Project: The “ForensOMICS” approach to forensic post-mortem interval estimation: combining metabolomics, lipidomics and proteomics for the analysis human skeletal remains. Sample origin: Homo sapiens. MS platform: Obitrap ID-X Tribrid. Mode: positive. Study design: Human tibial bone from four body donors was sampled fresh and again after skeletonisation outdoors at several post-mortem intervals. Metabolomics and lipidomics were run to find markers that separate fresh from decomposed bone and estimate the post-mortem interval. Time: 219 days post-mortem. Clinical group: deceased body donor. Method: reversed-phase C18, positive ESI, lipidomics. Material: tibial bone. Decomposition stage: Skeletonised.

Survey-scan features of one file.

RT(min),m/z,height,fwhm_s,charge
7.62,1072.3055,3.7e5,6,-
7.63,553.7245,6.9e5,5,-
7.63,578.4124,6.0e5,3,-
7.63,470.3501,5.6e5,2,-
7.63,1073.3060,5.5e5,6,1
7.63,622.4391,5.1e5,17,-
7.63,593.0877,3.9e5,25,-
7.63,554.3915,3.1e5,18,-
7.63,1100.3357,2.7e5,4,-
7.63,1102.3371,2.5e5,3,-
7.63,881.1154,2.5e5,6,-
7.63,573.4658,2.2e5,3,-
7.63,745.5869,2.0e5,6,-
7.63,514.3755,1.9e5,16,-
7.63,713.5551,1.9e5,4,-
7.63,394.3164,1.9e5,50,-
7.64,410.7879,5.8e5,8,-
7.64,564.0710,2.6e5,15,-
7.64,872.7681,2.6e5,2,-
7.66,564.5343,2.3e5,7,-
7.66,469.8621,2.3e5,11,-
7.67,758.5680,6.1e5,6,1
7.67,463.3429,2.0e5,5,-
7.67,812.7318,1.9e5,4,-
7.68,1169.8509,5.2e5,10,-
7.68,822.6173,2.1e5,4,-
7.68,966.6941,1.8e5,8,-
7.68,670.6269,1.7e5,7,-
7.68,665.4186,1.6e5,6,-
7.69,554.0587,4.5e5,12,-
7.69,574.4972,2.7e5,4,-
7.69,790.5494,1.7e5,24,-
7.70,478.7750,2.8e5,5,-
7.70,938.6751,5.5e5,6,-
7.70,638.6073,5.2e5,5,1
7.70,837.0890,3.6e5,8,-
7.70,876.7415,3.5e5,4,-
7.70,480.4257,2.9e5,16,-
7.70,612.5031,2.6e5,27,-
7.70,682.6120,2.5e5,7,-
7.70,568.4785,2.4e5,12,-
7.70,552.4826,2.1e5,17,-
7.70,809.6522,1.7e5,9,-
7.71,610.6234,7.0e5,6,1
7.71,820.5993,6.4e5,9,1
7.71,920.6858,6.3e5,15,-
7.71,556.5290,4.5e5,5,1
7.71,950.6753,4.4e5,6,1
7.71,946.1515,3.7e5,6,-
7.71,844.5852,3.6e5,7,-
7.71,436.3993,3.4e5,28,-
7.71,626.6186,3.2e5,4,-
7.71,729.5919,3.0e5,12,-
7.71,804.5661,2.9e5,13,-
7.71,578.7468,2.5e5,3,-
7.71,642.4434,2.5e5,18,-
7.71,641.7765,2.2e5,12,-
7.71,967.6624,2.1e5,10,-
7.71,749.5388,2.0e5,6,-
7.71,740.5191,1.8e5,6,-
7.71,862.6731,1.8e5,8,-
7.71,1038.7756,1.8e5,7,-
7.71,990.1765,1.8e5,7,-
7.71,492.4545,1.7e5,7,-
7.71,391.3420,1.7e5,7,-
7.71,848.6303,1.7e5,26,-
7.71,823.0736,1.7e5,3,-
7.71,381.3407,1.7e5,5,-
7.73,1076.0298,4.9e5,3,1
7.73,584.5600,4.3e5,6,1
7.73,939.6786,3.5e5,4,-
7.73,582.5556,2.7e5,6,-
7.73,602.9429,2.6e5,3,-
7.73,931.6336,2.5e5,5,-
7.73,502.4985,2.3e5,4,-
7.73,888.6110,1.9e5,9,-
7.73,685.5645,1.8e5,12,-
7.73,748.5698,1.8e5,35,-
7.74,733.6213,6.2e5,5,-
7.74,876.6600,5.7e5,15,-
7.74,866.0964,3.7e5,10,-
7.74,922.6657,3.2e5,6,-
7.74,636.5317,2.4e5,5,-
7.74,624.9564,2.2e5,32,-
7.74,976.6914,1.7e5,3,-
7.75,668.6178,6.1e5,5,-
7.75,549.4514,4.3e5,5,1
7.75,569.0683,2.8e5,5,-
7.75,465.3939,2.3e5,5,-
7.75,525.0424,2.1e5,10,-
7.75,441.3290,1.7e5,5,-
7.75,484.3804,1.7e5,6,-
7.75,576.4747,1.6e5,3,-
7.76,612.7603,3.1e5,10,-
7.76,627.1011,2.2e5,33,-
7.76,801.0611,1.9e5,9,-
7.76,680.8054,1.8e5,9,-
7.78,669.6209,3.4e5,5,-
7.78,590.5133,3.4e5,6,1
7.78,526.5187,3.2e5,5,-
7.78,524.7083,3.2e5,7,-
7.78,600.5554,3.0e5,6,-
7.78,452.3218,3.0e5,35,-
7.78,901.5457,1.7e5,5,-
7.78,582.5091,1.6e5,5,-
7.79,923.6362,3.9e5,19,-
7.79,1004.7960,2.2e5,5,-
7.79,583.7446,2.2e5,4,-
7.79,564.0716,1.9e5,5,-
7.81,712.6073,7.8e5,5,1
7.81,800.6150,5.9e5,6,1
7.81,598.4178,2.6e5,15,-
7.82,829.6771,4.2e5,6,1
7.82,476.3062,2.9e5,19,-
7.82,622.7724,2.1e5,5,-
7.82,906.6979,2.0e5,8,-
7.82,453.3615,1.7e5,26,-
7.83,492.3631,2.8e5,19,-
7.83,484.3803,2.4e5,6,-
7.83,910.1229,2.0e5,5,-
7.84,546.5236,6.5e5,5,1
7.84,679.5972,6.0e5,4,1
7.84,771.0505,5.9e5,3,-
7.84,764.6386,4.6e5,6,-
7.84,469.3607,4.0e5,17,-
7.84,643.5282,3.9e5,5,-
7.84,586.5164,3.8e5,5,1
7.84,765.6427,3.6e5,6,-
7.84,524.4517,3.1e5,43,-
7.84,803.6622,3.0e5,4,1
7.84,945.6498,2.9e5,6,-
7.84,893.2968,2.7e5,4,1
7.84,892.2955,2.6e5,4,-
7.84,706.5370,2.4e5,5,-
7.84,704.5417,2.1e5,21,-
7.84,688.5868,1.9e5,4,-
7.84,664.6034,1.8e5,4,-
7.84,539.7174,1.8e5,11,-
7.84,461.3638,1.8e5,9,-
7.84,752.5174,1.7e5,5,-
7.85,598.0848,2.9e5,19,-
7.85,745.6212,2.9e5,5,-
7.85,690.9956,2.8e5,16,-
7.85,510.0327,2.7e5,6,-
7.85,642.1109,1.7e5,5,-
7.87,562.5183,2.0e5,5,-
7.87,504.7012,1.9e5,3,-
7.88,378.3307,2.0e5,41,-
7.89,807.6811,6.1e5,6,1
7.89,703.2274,3.9e5,7,-
7.89,713.8534,3.8e5,4,-
7.90,584.5603,8.2e5,4,1
7.90,607.3910,7.0e5,4,1
7.90,668.2934,6.5e5,4,-
7.90,738.5482,5.3e5,10,-
7.90,732.4933,4.9e5,8,-
7.90,633.4050,3.9e5,3,-
7.90,678.5023,3.2e5,7,-
7.91,733.5534,7.0e5,6,-
7.91,675.5058,6.3e5,4,-
7.91,685.5064,6.1e5,6,-
7.91,721.5062,5.2e5,10,-
7.91,648.4280,4.3e5,6,-
7.91,622.4395,3.8e5,3,-
7.91,688.4447,2.6e5,9,-
7.91,676.4961,2.5e5,3,-
7.92,753.4217,5.2e5,6,-
7.92,747.4045,4.3e5,6,-
7.92,487.3605,2.8e5,11,-
7.92,558.4470,2.2e5,10,-
7.92,619.4386,2.2e5,15,-
7.93,677.4988,7.9e5,6,-
7.93,750.5207,6.6e5,7,1
7.93,762.5533,2.1e5,14,-
7.94,651.1204,4.0e5,10,-
7.94,443.3345,3.9e5,5,-
7.94,848.5027,3.7e5,7,-
7.94,702.4122,3.7e5,10,-
7.94,775.5465,3.4e5,6,-
7.94,1084.8226,3.1e5,4,-
7.94,759.5208,2.4e5,7,-
7.94,470.8518,2.1e5,20,-
7.95,680.5346,7.7e5,6,-
7.95,551.3073,2.7e5,5,-
7.95,675.4760,2.5e5,3,-
7.95,367.2692,2.4e5,22,-
7.96,651.4554,4.0e5,3,3
7.96,550.9201,2.0e5,8,-
7.96,694.4930,2.0e5,5,-
7.97,509.6983,4.1e5,19,-
7.97,636.4452,3.9e5,3,-
7.97,378.3307,2.2e5,5,-
7.97,967.6617,1.9e5,2,-
7.97,646.4988,1.6e5,8,-
7.98,580.9298,1.7e5,4,-
7.99,779.5841,1.7e5,2,-
8.00,483.3761,7.0e5,17,-
8.00,622.1038,5.6e5,17,-
8.00,727.6235,4.9e5,10,1
8.00,815.0768,4.1e5,12,-
8.01,662.5863,7.9e5,10,1
8.01,580.4288,4.5e5,7,-
8.01,617.5971,4.5e5,8,-
8.01,448.3375,4.0e5,12,-
8.01,421.3525,3.4e5,32,-
8.01,618.6006,3.4e5,7,-
8.01,735.0220,3.2e5,7,-
8.01,923.6363,2.9e5,8,-
8.01,541.4140,2.9e5,8,-
8.01,569.0681,2.8e5,9,-
8.01,662.6548,2.8e5,6,-
8.01,705.5126,2.1e5,12,-
8.01,792.5968,1.9e5,7,-
8.02,408.3685,7.8e5,14,-
8.02,663.5530,4.4e5,5,1
8.02,861.6685,4.0e5,12,-
8.02,524.7084,3.8e5,24,-
8.03,552.5344,6.4e5,5,-
8.03,832.6341,5.1e5,13,-
8.03,576.4105,4.2e5,48,1
8.03,1097.7941,3.7e5,6,-
8.03,488.3590,3.1e5,14,-
8.03,637.1136,2.8e5,11,-
8.03,583.7436,2.6e5,5,-
8.03,670.6280,2.6e5,5,-
8.03,467.4134,2.4e5,13,-
8.03,758.5668,2.3e5,8,-
8.03,469.8625,2.2e5,9,-
8.03,473.3447,2.0e5,18,-
8.03,602.4726,2.0e5,9,-
8.03,966.6923,1.9e5,22,-
8.03,950.7227,1.8e5,5,-
8.03,578.7465,1.8e5,6,-
8.03,695.5094,1.8e5,4,-
8.05,602.9438,2.2e5,7,-
8.06,844.0833,7.9e5,4,-
8.06,537.5347,7.7e5,5,1
8.06,602.4422,6.9e5,9,-
8.06,744.5516,5.6e5,5,1
8.06,562.5163,5.4e5,5,1
8.06,726.6224,4.7e5,6,-
8.06,497.4240,3.8e5,13,-
8.06,480.4259,3.5e5,6,-
8.06,629.5017,3.4e5,14,-
8.06,656.5302,3.3e5,6,-
8.06,864.6234,3.2e5,6,-
8.06,804.5651,3.2e5,4,-
8.06,585.4403,3.2e5,46,-
8.06,700.5562,3.1e5,9,-
8.06,554.3924,3.1e5,11,-
8.06,598.4879,2.9e5,6,-
8.06,492.3632,2.9e5,14,-
8.06,805.5740,2.9e5,7,1
8.06,531.3864,2.8e5,6,-
8.06,524.4152,2.7e5,5,-
8.06,738.5893,2.7e5,8,2
8.06,642.4780,2.6e5,17,-
8.06,407.3368,2.4e5,40,-
8.06,686.5037,2.3e5,11,-
8.06,682.6123,2.2e5,6,-
8.06,730.5309,2.1e5,17,-
8.06,671.6310,2.0e5,5,-
8.06,618.5803,2.0e5,5,-
8.06,1082.8025,1.9e5,5,-
8.06,909.6201,1.8e5,12,2
8.06,740.0375,1.8e5,3,-
8.06,821.6023,1.6e5,13,-
8.07,535.9014,8.2e5,96,-
8.07,510.4359,7.8e5,7,1
8.07,466.4101,7.6e5,9,-
8.07,1124.8216,7.5e5,9,1
8.07,582.5923,7.3e5,5,1
8.07,672.5248,7.1e5,9,-
8.07,592.4189,6.6e5,10,-
8.07,752.6385,5.8e5,6,1
8.07,614.4473,5.5e5,8,-
8.07,964.7101,5.4e5,16,-
8.07,1140.8168,4.5e5,7,1
8.07,866.0964,4.4e5,8,-
8.07,554.4619,4.3e5,9,1
8.07,549.0617,4.1e5,4,-
8.07,1169.8510,4.1e5,17,-
8.07,436.3632,4.0e5,79,1
8.07,924.6396,3.7e5,3,-
8.07,576.5135,3.3e5,4,-
8.07,622.4391,3.2e5,16,-
8.07,598.4518,3.1e5,7,-
8.07,1009.7423,3.0e5,4,-
8.07,572.4624,2.9e5,26,-
8.07,612.5034,2.4e5,3,-
8.07,848.6298,2.4e5,5,-
8.07,753.4707,2.3e5,5,-
8.07,517.3701,2.3e5,6,-
8.07,627.4359,2.3e5,5,-
8.07,888.6116,2.2e5,16,-
8.07,409.3719,2.2e5,12,-
8.07,767.6111,2.1e5,9,2
8.07,881.1150,2.0e5,8,-
8.07,946.6528,2.0e5,5,-
8.07,717.5544,2.0e5,19,-
8.07,498.4001,1.8e5,15,-
8.07,788.6746,1.8e5,7,-
8.07,1048.7868,1.7e5,4,-
8.07,695.4803,1.7e5,8,-
8.07,727.5254,1.7e5,20,-
8.07,619.4378,1.7e5,6,-
8.10,525.0428,2.7e5,12,-
8.10,584.5603,2.4e5,7,-
8.10,556.5291,2.1e5,5,-
8.10,718.5272,1.6e5,5,-
8.11,720.5532,3.0e5,7,-
8.13,583.0752,4.2e5,14,-
8.13,715.5738,3.3e5,6,1
8.14,885.5506,7.2e5,5,1
8.14,573.4659,3.1e5,5,-
8.14,648.4846,2.8e5,5,-
8.14,666.1304,2.8e5,13,-
8.14,461.3635,2.0e5,16,-
8.15,647.4810,4.1e5,5,-
8.16,700.6077,3.2e5,5,1
8.16,634.5558,2.6e5,4,-
8.16,786.5990,2.1e5,5,-
8.17,691.5148,7.8e5,8,1
8.17,574.5162,6.7e5,6,1
8.17,1174.3558,2.1e5,2,1
8.17,514.3753,1.9e5,29,-
8.18,1147.3242,5.4e5,5,1
8.18,926.6678,2.2e5,5,-
8.19,762.5990,4.2e5,6,1
8.19,1146.3235,4.2e5,5,-
8.19,483.8780,3.7e5,24,-
8.19,380.2563,2.8e5,9,-
8.19,678.5827,1.8e5,14,-
8.20,539.7181,2.4e5,16,-
8.20,583.7438,2.1e5,6,-
8.20,641.7766,2.1e5,23,-
8.20,873.5510,1.9e5,5,-
8.22,968.1649,1.9e5,5,-
8.23,1168.8481,6.3e5,6,-
8.23,562.5160,6.3e5,5,-
8.23,522.5603,4.1e5,5,1
8.23,888.1096,2.9e5,3,-
8.23,922.6658,2.8e5,8,-
8.24,760.5793,5.6e5,5,1
8.24,842.6692,3.8e5,9,-
8.24,1053.7679,3.3e5,12,-
8.24,837.0892,3.3e5,5,-
8.24,406.2718,3.2e5,6,-
8.24,757.0348,2.8e5,51,-
8.24,817.6786,2.2e5,5,-
8.24,908.6497,2.1e5,9,-
8.24,946.6536,2.0e5,6,-
8.24,749.5389,1.8e5,3,-
8.24,568.4412,1.8e5,27,-
8.24,849.5973,1.6e5,3,-
8.24,582.5446,2.8e5,12,1
8.24,710.5503,2.7e5,4,-
8.26,533.5390,2.3e5,5,-
8.29,586.5162,2.9e5,7,-
8.29,608.5610,2.2e5,11,-
8.29,681.1395,1.8e5,6,-
8.29,695.4804,1.7e5,9,-
8.30,588.5317,3.1e5,6,-
8.30,548.5384,2.3e5,3,-
8.30,771.5517,1.7e5,9,-
8.31,833.6419,2.8e5,10,-
8.32,554.5496,3.5e5,5,1
8.32,804.6062,3.5e5,9,-
8.32,576.5515,3.0e5,5,1
8.32,788.6743,2.3e5,9,-
8.32,762.6396,1.9e5,3,-
8.32,888.6112,1.8e5,14,-
8.32,564.0709,1.8e5,13,-
8.35,596.5607,2.3e5,6,1
8.35,504.3668,2.2e5,5,-
8.35,500.3791,1.9e5,26,-
8.35,378.3209,1.8e5,31,-
8.35,849.5966,1.8e5,9,-
8.35,718.5264,1.7e5,8,-
8.36,534.7205,2.2e5,6,-
8.36,619.4384,2.1e5,6,-
8.36,514.3918,2.0e5,22,-
8.36,770.6640,1.9e5,10,-
8.36,665.4192,1.8e5,5,-
8.36,967.6623,1.7e5,21,-
8.38,578.5502,2.8e5,7,1
8.38,723.6595,2.0e5,5,-
8.39,865.5943,4.1e5,10,1
8.39,534.3867,3.9e5,8,-
8.39,602.5137,3.5e5,4,-
8.39,369.3518,3.3e5,5,-
8.39,519.7109,2.3e5,21,-
8.39,885.5503,2.2e5,3,-
8.39,801.0613,1.8e5,10,-
8.39,821.6031,1.7e5,5,-
8.40,802.6295,1.7e5,11,-
8.41,693.6132,6.1e5,5,1
8.41,754.5756,5.5e5,7,1
8.41,923.6363,3.6e5,17,-
8.41,779.0480,2.2e5,12,-
